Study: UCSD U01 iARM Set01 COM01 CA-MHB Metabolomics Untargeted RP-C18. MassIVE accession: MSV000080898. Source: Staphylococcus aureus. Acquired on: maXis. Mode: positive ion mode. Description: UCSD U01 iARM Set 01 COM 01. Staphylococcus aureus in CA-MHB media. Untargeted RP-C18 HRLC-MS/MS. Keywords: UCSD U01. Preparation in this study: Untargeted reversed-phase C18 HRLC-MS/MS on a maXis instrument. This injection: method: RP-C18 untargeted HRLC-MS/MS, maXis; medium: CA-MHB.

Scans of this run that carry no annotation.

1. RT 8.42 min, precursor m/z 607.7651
**+++ (over 30%)** 81.0360	107.9713	115.0811	117.0942	233.1786	313.2085	389.2570	605.4144
**++ (10 to 30%)** 175.1378	371.2466	563.3936	604.4084

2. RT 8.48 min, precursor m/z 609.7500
**+++ (over 30%)** 609.7500
**+ (up to 10%)** 117.0963	233.1843	495.2624	525.3543	606.4273

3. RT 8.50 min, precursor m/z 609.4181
**+++ (over 30%)** 609.4158
**+ (up to 10%)** 87.0509	117.0959	175.1342	313.2025	389.2569	447.2957	495.2687	496.2631	563.3785	606.4315

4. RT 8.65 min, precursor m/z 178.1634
**+++ (over 30%)** 149.1250	178.1627
**++ (10 to 30%)** 148.1161	150.1273
**+ (up to 10%)** 94.9068	121.0979	134.1004	135.1080

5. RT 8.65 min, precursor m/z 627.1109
**+++ (over 30%)** 117.0959	624.0334
**++ (10 to 30%)** 186.1267	223.0686	233.1800	299.0663	355.0724	447.2973	474.3159	530.3759	586.4396	623.0203	625.0288	625.5405
**+ (up to 10%)** 115.0793	356.0714

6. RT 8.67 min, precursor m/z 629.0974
**+++ (over 30%)** 629.0959
**++ (10 to 30%)** 530.3766	586.4398
**+ (up to 10%)** 115.0831	117.0946	175.1350	223.0699	233.1791	285.0109	299.0615	355.0730	356.0707	359.0243	418.2580	474.3157	475.3204	531.3762	587.4456

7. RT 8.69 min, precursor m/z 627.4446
**+++ (over 30%)** 117.0964	175.1371	223.0661	355.0716	474.3181	530.3791	586.4435	624.0334
**++ (10 to 30%)** 186.1273	233.1759	285.0140	299.0584	313.2044	356.0709	389.2564	418.2621	625.3304	625.5320

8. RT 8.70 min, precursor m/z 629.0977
**+++ (over 30%)** 629.0957
**++ (10 to 30%)** 474.3160	530.3773	586.4449
**+ (up to 10%)** 117.0958	225.0478	233.1733	285.0122	299.0654	342.2219	355.0684	418.2524	475.3192	531.3801	586.3771	587.4402	588.4482	603.4121

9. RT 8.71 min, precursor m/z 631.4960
**+++ (over 30%)** 628.7618	629.0974	629.4315
**++ (10 to 30%)** 474.3139	475.3160	530.3782	586.4403	629.7637
**+ (up to 10%)** 418.2531	531.3836	587.4418

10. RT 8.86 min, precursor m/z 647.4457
**+++ (over 30%)** 647.4363
**++ (10 to 30%)** 608.4114
**+ (up to 10%)** 117.0939	175.1397	441.2921

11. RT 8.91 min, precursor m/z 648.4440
**+++ (over 30%)** 648.4458
**+ (up to 10%)** 117.0956	175.1351	646.4343	646.9313

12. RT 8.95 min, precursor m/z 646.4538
**+++ (over 30%)** 117.0991	175.1394	186.1291	313.2016	389.2554	429.2872

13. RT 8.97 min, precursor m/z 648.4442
**+++ (over 30%)** 648.4451
**+ (up to 10%)** 117.0954	175.1382	233.1802	347.1835	389.2570	505.3458	646.3656	646.4252

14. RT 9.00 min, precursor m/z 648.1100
**+++ (over 30%)** 648.1110
**+ (up to 10%)** 80.9558	107.9699	117.0954	175.1391	215.1452	233.1771	313.2037	347.1797	389.2603	409.2639	487.3215	505.3438	621.4275	646.4275

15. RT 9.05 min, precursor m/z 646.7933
**+++ (over 30%)** 117.0952	157.1108	175.1369	186.1277	233.1784	244.1640	342.2227	371.2346	389.2500	441.2944
**++ (10 to 30%)** 313.2029	347.1795	409.7798	429.2897	505.3317	612.9166

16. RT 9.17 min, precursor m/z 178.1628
**+++ (over 30%)** 149.1248	178.1636
**++ (10 to 30%)** 148.1156	150.1271
**+ (up to 10%)** 134.1034	135.1045

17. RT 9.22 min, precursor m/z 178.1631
**+++ (over 30%)** 149.1245	178.1622
**++ (10 to 30%)** 148.1168	150.1292
**+ (up to 10%)** 134.1019	135.1095

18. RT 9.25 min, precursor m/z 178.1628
**+++ (over 30%)** 149.1241	178.1637
**++ (10 to 30%)** 148.1159	150.1285
**+ (up to 10%)** 134.0994

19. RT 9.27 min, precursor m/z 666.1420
**+++ (over 30%)** 81.0373	117.0939	175.1358	186.1268	215.1494	233.1753	447.2845	554.3848	663.4023	663.4592

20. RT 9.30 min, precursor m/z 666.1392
**+++ (over 30%)** 117.0965	175.1390	186.1251	389.2526
**++ (10 to 30%)** 99.0848	233.1813	429.2858	662.8709	664.4583

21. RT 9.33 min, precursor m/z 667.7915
**+++ (over 30%)** 667.7918
**+ (up to 10%)** 87.0505	99.0854	117.0950	175.1360	186.1260	233.1795	389.2430	409.2725	429.2854	525.3459	583.3995

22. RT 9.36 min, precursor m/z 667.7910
**+++ (over 30%)** 667.7913
**+ (up to 10%)** 115.0800	117.0958	157.1085	175.1380	186.1274	233.1759	244.1651	291.2227	313.2019	371.2433	438.2896	447.3038	467.3123	496.2629	525.3514	552.3351

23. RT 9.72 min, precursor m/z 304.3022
**+++ (over 30%)** 91.0593	212.2404	304.3024
**++ (10 to 30%)** 213.2424
**+ (up to 10%)** 80.0554	92.0599	106.0953	302.3074
